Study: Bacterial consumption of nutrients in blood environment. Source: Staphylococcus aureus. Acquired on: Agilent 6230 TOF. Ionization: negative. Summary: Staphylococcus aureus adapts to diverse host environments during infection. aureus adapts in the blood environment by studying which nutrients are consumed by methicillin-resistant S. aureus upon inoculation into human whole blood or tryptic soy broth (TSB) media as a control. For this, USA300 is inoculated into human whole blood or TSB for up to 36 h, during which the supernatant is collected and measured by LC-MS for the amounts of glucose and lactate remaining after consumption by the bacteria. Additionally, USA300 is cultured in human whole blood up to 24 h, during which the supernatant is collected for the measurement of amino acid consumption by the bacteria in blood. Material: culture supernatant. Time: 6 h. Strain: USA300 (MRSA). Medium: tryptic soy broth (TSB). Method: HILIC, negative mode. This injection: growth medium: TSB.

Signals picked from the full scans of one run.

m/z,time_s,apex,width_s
400.945,22,9.0e3,15
1037.984,26,8.2e3,32
293.047,45,4.8e4,5
377.070,45,4.3e4,4
231.030,45,4.2e4,5
309.043,45,3.4e4,5
253.016,45,3.3e4,5
331.104,45,3.1e4,4
114.932,45,1.5e4,6
321.038,45,1.1e4,3
201.021,46,4.4e4,6
1108.008,46,4.4e4,6
1158.987,46,3.0e4,9
172.990,46,2.8e4,5
363.037,46,2.3e4,6
291.068,46,2.0e4,5
154.976,46,1.9e4,10
298.040,46,1.5e4,5
215.035,46,1.4e4,7
349.024,46,1.4e4,5
503.038,46,1.3e4,5
198.987,46,8.3e3,4
337.036,46,8.2e3,5
1124.004,46,8.2e3,5
505.039,46,8.0e3,6
1138.018,46,7.6e3,5
252.880,46,7.3e3,6
243.065,46,6.9e3,6
452.059,46,6.5e3,7
160.918,46,6.0e3,7
246.904,46,5.5e3,4
184.957,47,4.4e4,7
518.089,47,4.2e4,6
158.924,47,3.3e4,6
349.873,47,2.3e4,6
216.929,47,2.3e4,7
252.946,47,2.1e4,6
276.895,47,1.9e4,4
550.115,47,1.6e4,6
392.003,47,1.6e4,5
